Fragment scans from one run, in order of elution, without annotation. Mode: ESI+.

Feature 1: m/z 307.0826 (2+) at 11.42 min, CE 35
mz=130.0936 rel=100, mz=242.7196 rel=33, mz=269.6600 rel=42, mz=275.6758 rel=53, mz=298.5462 rel=91, mz=299.2043 rel=16, mz=355.0163 rel=94, mz=409.1771 rel=12, mz=484.0553 rel=59, mz=538.1537 rel=17

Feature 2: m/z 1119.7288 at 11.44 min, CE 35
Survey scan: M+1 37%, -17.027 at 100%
mz=1091.7235 rel=100

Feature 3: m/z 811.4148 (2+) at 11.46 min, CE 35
mz=666.5612 rel=8, mz=680.2139 rel=42, mz=681.0104 rel=13, mz=722.7946 rel=7, mz=736.8042 rel=100, mz=737.6044 rel=22, mz=788.3033 rel=16, mz=794.1004 rel=7, mz=1164.5341 rel=11, mz=1165.5940 rel=15

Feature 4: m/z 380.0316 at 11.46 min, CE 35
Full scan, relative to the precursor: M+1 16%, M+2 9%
mz=311.9474 rel=100

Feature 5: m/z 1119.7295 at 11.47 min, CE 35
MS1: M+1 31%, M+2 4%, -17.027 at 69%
mz=908.9655 rel=87, mz=1075.3782 rel=100

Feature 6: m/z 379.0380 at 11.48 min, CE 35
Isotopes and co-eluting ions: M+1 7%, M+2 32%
mz=310.0582 rel=39, mz=310.9384 rel=100

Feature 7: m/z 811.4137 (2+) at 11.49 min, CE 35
mz=666.5601 rel=10, mz=680.0988 rel=49, mz=681.0377 rel=10, mz=722.9249 rel=7, mz=736.6183 rel=100, mz=737.4770 rel=21, mz=788.1336 rel=20, mz=793.5789 rel=10, mz=1164.5508 rel=15, mz=1165.5713 rel=12

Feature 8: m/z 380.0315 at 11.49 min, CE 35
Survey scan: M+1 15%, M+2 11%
mz=310.9524 rel=5, mz=311.9639 rel=100

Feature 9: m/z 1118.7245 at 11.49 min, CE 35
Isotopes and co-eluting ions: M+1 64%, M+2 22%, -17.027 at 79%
mz=325.4925 rel=100

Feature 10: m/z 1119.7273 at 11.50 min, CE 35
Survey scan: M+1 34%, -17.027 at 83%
mz=722.3939 rel=28, mz=887.7820 rel=22, mz=962.8578 rel=39, mz=974.7417 rel=100, mz=1078.0034 rel=93, mz=1092.8857 rel=35

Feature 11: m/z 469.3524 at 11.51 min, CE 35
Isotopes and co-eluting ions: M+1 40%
mz=276.9583 rel=23, mz=314.3127 rel=39, mz=333.2276 rel=32, mz=397.8006 rel=78, mz=403.0492 rel=25, mz=414.8880 rel=98, mz=441.2631 rel=70, mz=445.7948 rel=45, mz=451.0877 rel=100, mz=453.9974 rel=52

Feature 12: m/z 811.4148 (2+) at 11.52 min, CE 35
mz=666.1666 rel=12, mz=680.0916 rel=47, mz=680.9901 rel=8, mz=723.0455 rel=11, mz=736.6464 rel=100, mz=737.5307 rel=14, mz=788.5933 rel=15, mz=794.0467 rel=8, mz=1164.5024 rel=12, mz=1165.5073 rel=11

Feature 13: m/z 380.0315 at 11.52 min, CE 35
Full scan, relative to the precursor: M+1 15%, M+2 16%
mz=311.9354 rel=100

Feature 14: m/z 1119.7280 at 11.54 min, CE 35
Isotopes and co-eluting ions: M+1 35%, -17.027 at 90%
mz=397.2617 rel=50, mz=922.0015 rel=35, mz=1005.6440 rel=100, mz=1088.0117 rel=56

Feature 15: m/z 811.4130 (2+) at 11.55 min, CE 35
mz=666.2164 rel=10, mz=680.1731 rel=46, mz=681.0184 rel=9, mz=722.7098 rel=11, mz=736.6646 rel=100, mz=737.4643 rel=25, mz=788.5291 rel=16, mz=1164.5730 rel=11, mz=1165.5326 rel=13, mz=1222.5410 rel=7

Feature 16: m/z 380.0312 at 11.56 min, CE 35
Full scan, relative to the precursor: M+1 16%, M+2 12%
mz=311.9317 rel=100

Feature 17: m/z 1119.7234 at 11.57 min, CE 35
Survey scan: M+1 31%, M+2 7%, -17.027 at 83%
mz=986.2858 rel=100

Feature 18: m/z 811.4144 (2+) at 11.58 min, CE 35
mz=666.5081 rel=16, mz=680.1183 rel=54, mz=680.9849 rel=17, mz=722.6714 rel=16, mz=736.2969 rel=40, mz=736.9691 rel=100, mz=788.2173 rel=23, mz=793.5850 rel=10, mz=1164.5757 rel=14, mz=1165.5507 rel=15

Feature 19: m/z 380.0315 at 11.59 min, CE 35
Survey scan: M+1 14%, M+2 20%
mz=311.9313 rel=100

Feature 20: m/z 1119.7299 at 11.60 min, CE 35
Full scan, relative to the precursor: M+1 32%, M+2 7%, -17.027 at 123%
mz=888.1829 rel=100

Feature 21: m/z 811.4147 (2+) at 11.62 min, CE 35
mz=666.5091 rel=10, mz=680.0870 rel=54, mz=681.0192 rel=10, mz=722.5991 rel=13, mz=736.6423 rel=100, mz=737.4808 rel=26, mz=788.4636 rel=14, mz=793.5526 rel=9, mz=1164.4827 rel=14, mz=1165.5457 rel=11

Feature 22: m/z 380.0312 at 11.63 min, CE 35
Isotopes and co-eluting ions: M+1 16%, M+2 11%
mz=311.9393 rel=100

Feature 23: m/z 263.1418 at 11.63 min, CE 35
mz=132.0954 rel=100

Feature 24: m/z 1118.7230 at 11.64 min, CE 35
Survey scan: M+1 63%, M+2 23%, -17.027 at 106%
mz=712.5972 rel=100

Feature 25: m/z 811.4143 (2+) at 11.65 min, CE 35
mz=666.6931 rel=9, mz=680.1780 rel=48, mz=680.9579 rel=13, mz=722.7167 rel=10, mz=736.7012 rel=100, mz=737.4821 rel=25, mz=788.2532 rel=18, mz=793.6309 rel=7, mz=1164.5396 rel=9, mz=1165.5476 rel=16

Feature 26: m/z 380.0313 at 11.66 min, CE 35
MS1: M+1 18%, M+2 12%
mz=311.9237 rel=100

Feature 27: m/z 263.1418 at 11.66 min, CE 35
mz=86.1287 rel=8, mz=132.1254 rel=100

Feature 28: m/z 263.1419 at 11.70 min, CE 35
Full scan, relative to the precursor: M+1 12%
mz=86.1484 rel=8, mz=132.0941 rel=100

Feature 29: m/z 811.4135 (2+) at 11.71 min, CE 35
mz=666.0828 rel=12, mz=679.7960 rel=21, mz=680.4310 rel=35, mz=723.0358 rel=10, mz=736.6417 rel=100, mz=737.3974 rel=19, mz=788.1728 rel=17, mz=793.1768 rel=8, mz=1164.5170 rel=14, mz=1165.4993 rel=14

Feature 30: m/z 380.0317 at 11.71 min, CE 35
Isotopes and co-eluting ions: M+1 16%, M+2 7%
mz=311.9231 rel=100

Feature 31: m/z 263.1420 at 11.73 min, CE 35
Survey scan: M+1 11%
mz=86.1334 rel=8, mz=132.0983 rel=100

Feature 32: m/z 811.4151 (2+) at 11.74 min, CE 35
mz=666.2626 rel=14, mz=680.1583 rel=52, mz=681.0135 rel=13, mz=723.1594 rel=10, mz=736.7039 rel=100, mz=737.4583 rel=30, mz=788.3049 rel=16, mz=1164.5789 rel=12, mz=1165.5699 rel=14, mz=1222.5703 rel=9

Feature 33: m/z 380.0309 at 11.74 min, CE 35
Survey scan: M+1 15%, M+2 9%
mz=311.9536 rel=100

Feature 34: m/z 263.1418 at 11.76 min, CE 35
mz=86.1494 rel=8, mz=132.1019 rel=100

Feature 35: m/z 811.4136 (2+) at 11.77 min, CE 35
mz=666.4830 rel=13, mz=680.3442 rel=64, mz=722.9725 rel=16, mz=736.7561 rel=100, mz=737.4783 rel=35, mz=788.3851 rel=16, mz=793.8942 rel=9, mz=1164.5037 rel=9, mz=1165.4990 rel=20, mz=1222.5840 rel=9

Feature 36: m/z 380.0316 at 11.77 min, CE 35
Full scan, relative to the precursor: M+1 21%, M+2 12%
mz=311.9273 rel=100

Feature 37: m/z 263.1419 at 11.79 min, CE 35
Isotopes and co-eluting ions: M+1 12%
mz=86.1997 rel=7, mz=132.0880 rel=100

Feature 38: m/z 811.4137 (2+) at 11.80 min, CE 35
mz=666.0764 rel=14, mz=679.7709 rel=22, mz=680.4642 rel=43, mz=722.6525 rel=14, mz=736.6155 rel=100, mz=737.4799 rel=25, mz=788.1188 rel=19, mz=1164.4680 rel=13, mz=1165.5353 rel=16, mz=1222.5814 rel=8

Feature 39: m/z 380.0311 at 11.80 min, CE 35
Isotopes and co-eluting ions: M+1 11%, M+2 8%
mz=312.0190 rel=100

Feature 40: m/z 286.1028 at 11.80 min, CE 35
mz=240.1801 rel=30, mz=242.0528 rel=100, mz=243.7274 rel=23, mz=244.9821 rel=40, mz=256.1450 rel=14, mz=258.3165 rel=11, mz=260.0382 rel=14, mz=268.0523 rel=76, mz=269.0750 rel=29, mz=270.8800 rel=48

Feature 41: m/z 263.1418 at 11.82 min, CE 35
mz=86.1379 rel=7, mz=132.1228 rel=100

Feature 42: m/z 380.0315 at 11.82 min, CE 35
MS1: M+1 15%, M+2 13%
mz=311.9211 rel=100

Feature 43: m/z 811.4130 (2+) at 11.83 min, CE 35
mz=666.1863 rel=11, mz=679.8172 rel=19, mz=680.4683 rel=31, mz=723.0834 rel=11, mz=736.6381 rel=100, mz=737.3996 rel=20, mz=788.5450 rel=14, mz=793.1712 rel=8, mz=1164.5409 rel=12, mz=1165.5637 rel=13

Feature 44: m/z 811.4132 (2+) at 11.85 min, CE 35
mz=666.1884 rel=17, mz=680.1338 rel=48, mz=680.9716 rel=13, mz=722.6515 rel=13, mz=736.7001 rel=100, mz=737.3650 rel=25, mz=788.2316 rel=13, mz=793.6473 rel=7, mz=1164.4778 rel=9, mz=1165.5151 rel=16

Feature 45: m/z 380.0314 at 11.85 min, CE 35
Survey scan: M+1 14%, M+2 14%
mz=311.9303 rel=100

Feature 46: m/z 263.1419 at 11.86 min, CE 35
mz=132.1086 rel=100

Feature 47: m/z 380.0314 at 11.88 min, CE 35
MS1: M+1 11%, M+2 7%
mz=311.9282 rel=100

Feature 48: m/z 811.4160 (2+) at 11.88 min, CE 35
mz=666.2100 rel=11, mz=679.9573 rel=25, mz=680.5899 rel=42, mz=722.8130 rel=11, mz=736.7693 rel=100, mz=737.5078 rel=27, mz=788.2954 rel=17, mz=788.9855 rel=9, mz=1164.5483 rel=11, mz=1165.5439 rel=20

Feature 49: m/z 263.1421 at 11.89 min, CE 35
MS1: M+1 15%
mz=86.0932 rel=7, mz=132.1645 rel=100, mz=244.9649 rel=5

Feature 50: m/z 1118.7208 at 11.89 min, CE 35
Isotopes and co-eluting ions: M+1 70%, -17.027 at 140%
mz=1087.1646 rel=100

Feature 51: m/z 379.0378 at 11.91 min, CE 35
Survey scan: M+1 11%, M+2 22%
mz=309.9994 rel=32, mz=310.9694 rel=100

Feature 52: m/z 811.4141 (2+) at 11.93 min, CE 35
mz=666.7617 rel=13, mz=679.7383 rel=14, mz=680.4208 rel=49, mz=722.9070 rel=18, mz=736.7626 rel=100, mz=737.5735 rel=38, mz=788.5723 rel=26, mz=793.6040 rel=11, mz=1164.4426 rel=9, mz=1165.5117 rel=17

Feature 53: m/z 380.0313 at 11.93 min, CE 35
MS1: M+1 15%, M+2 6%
mz=311.8986 rel=100

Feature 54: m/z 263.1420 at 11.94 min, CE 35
mz=132.1242 rel=100

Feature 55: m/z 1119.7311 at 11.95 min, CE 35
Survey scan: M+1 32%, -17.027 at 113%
mz=833.7135 rel=17, mz=945.7982 rel=100, mz=1091.7938 rel=58

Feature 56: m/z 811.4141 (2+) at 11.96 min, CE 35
mz=666.4581 rel=12, mz=680.1242 rel=58, mz=680.9920 rel=14, mz=722.6776 rel=18, mz=736.2815 rel=49, mz=737.0099 rel=100, mz=788.1761 rel=24, mz=1164.5416 rel=16, mz=1165.5688 rel=17, mz=1222.6475 rel=9

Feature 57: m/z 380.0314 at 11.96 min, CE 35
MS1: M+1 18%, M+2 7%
mz=311.9168 rel=100

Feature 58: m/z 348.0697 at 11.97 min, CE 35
mz=119.1544 rel=7, mz=136.0686 rel=100, mz=268.2234 rel=3, mz=330.1592 rel=17

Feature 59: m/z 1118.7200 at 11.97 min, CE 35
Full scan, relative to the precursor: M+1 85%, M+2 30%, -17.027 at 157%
mz=812.0253 rel=100

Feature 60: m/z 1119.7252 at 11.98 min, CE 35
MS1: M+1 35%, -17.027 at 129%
mz=666.3726 rel=46, mz=1099.8241 rel=59, mz=1101.0566 rel=100

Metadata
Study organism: Brassica oleracea var. capitata
MS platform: LTQ-FT (Thermo Fisher Scientific)
Sample: cultivar: K7-705; tissue: leaf; organism: Brassica oleracea var. capitata
Dataset: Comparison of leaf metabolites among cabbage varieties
